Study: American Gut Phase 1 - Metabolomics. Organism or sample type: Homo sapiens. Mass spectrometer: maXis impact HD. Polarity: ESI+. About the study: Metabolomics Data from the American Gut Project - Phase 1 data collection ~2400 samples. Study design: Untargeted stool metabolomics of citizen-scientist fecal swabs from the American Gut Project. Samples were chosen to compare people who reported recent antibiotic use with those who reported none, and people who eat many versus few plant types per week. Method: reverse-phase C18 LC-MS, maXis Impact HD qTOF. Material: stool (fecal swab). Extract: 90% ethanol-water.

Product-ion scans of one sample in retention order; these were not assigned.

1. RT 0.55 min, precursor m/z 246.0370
84.0774;104
100.0723;56
116.0675;93
129.0900;58
130.0887;75
133.0975;52
134.0673;75
144.1030;64
173.9962;52
174.0368;68
175.0833;64
181.0938;58
186.1034;64
194.0380;60
199.1404;75
200.1419;54
204.1637;77
213.1238;114
217.1341;64
218.0522;64
226.1085;52
246.0367;999

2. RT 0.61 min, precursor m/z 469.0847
103.1225;49
118.0830;58
126.0565;54
160.0820;56
162.0524;107
178.0528;68
208.0470;51
223.0194;51
225.0719;71
236.0171;76
243.0957;102
246.0369;999
247.0387;372
247.1329;116
276.1402;65
294.1004;56
297.9928;49
305.0941;63
378.1397;61
449.1258;61
466.1871;76
467.1689;56

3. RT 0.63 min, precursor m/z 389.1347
120.0793;470
162.0511;54
166.0847;999
167.0887;109

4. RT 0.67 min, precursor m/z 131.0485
86.0919;134
90.0967;100
103.0527;999
104.0549;143
105.0433;49
106.9933;85
131.0466;668

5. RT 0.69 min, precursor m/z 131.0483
78.9925;37
86.0937;143
103.0524;999
104.0554;44
108.9897;39
114.0567;37
125.0081;44
131.0474;312

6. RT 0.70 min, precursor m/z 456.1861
120.0799;775
121.0837;79
127.0360;81
149.0048;81
153.0923;70
166.0854;999
167.0904;168
172.9518;84
175.1184;90
187.0570;67
188.0618;70
210.0839;76
230.1395;93
238.1086;81
240.0842;67
241.1039;67
248.0239;70
270.1234;65
293.1065;107
298.0984;65
334.1938;73
426.2304;70

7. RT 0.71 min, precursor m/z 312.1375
121.0602;224
122.0720;163
124.0349;158
137.0695;143
145.0907;148
152.0395;173
158.0598;280
160.1897;168
173.0800;163
213.1284;245
214.0320;148
215.0208;148
216.0904;158
217.1307;566
218.1400;336
219.1392;184
222.0795;178
242.0186;194
247.0599;158
267.0825;668
310.0826;173
312.1391;999

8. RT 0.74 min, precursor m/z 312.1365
117.0683;46
129.0536;44
136.0708;73
143.0757;60
144.0804;238
146.0604;167
166.0857;98
168.0885;66
172.0764;212
175.0672;53
208.0530;66
217.1276;84
218.1424;100
229.0887;55
238.0423;53
241.1534;64
267.0801;132
280.0267;53
286.1037;55
310.1244;103
310.1718;137
312.1361;999

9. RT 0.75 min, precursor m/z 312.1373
125.0773;70
133.0784;67
141.9962;63
145.0537;118
147.0347;72
147.0607;63
153.0524;76
158.0601;60
172.0780;216
173.0835;141
192.9862;63
203.1349;111
211.9519;67
212.0388;76
212.0914;90
217.1335;137
218.1379;151
264.9679;65
267.0798;139
282.0878;65
284.0276;76
312.1371;999

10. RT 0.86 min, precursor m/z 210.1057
77.0597;150
87.0413;622
89.0574;290
103.0376;999
107.0687;188
119.0710;57
121.0474;123
133.0887;155
135.0891;117
151.0984;108
157.1130;66
162.9286;99
163.0955;787
164.1008;111
168.0530;63
168.9491;105
171.0345;96
175.9235;96
177.1023;87
190.0099;108
191.0863;185
195.1210;550

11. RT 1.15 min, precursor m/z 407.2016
140.0664;105
178.0666;64
199.1514;68
206.1095;78
228.0699;64
252.0858;66
254.0511;83
295.1889;59
300.0632;71
316.7809;61
327.9797;68
331.1942;61
340.2555;78
340.9374;61
359.2455;59
364.1391;71
367.2103;132
369.3651;71
379.9210;64
393.0393;76
405.1437;64
407.2055;999

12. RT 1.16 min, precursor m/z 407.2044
109.0728;95
146.0841;63
198.0602;74
210.0571;82
223.1142;69
225.1711;79
249.1673;79
251.1400;74
287.1161;92
291.2285;82
301.1768;61
313.1719;63
319.9901;69
350.8590;66
352.0675;71
359.4444;74
375.1250;82
378.6835;71
380.3422;66
382.9967;66
405.1348;63
407.2037;999
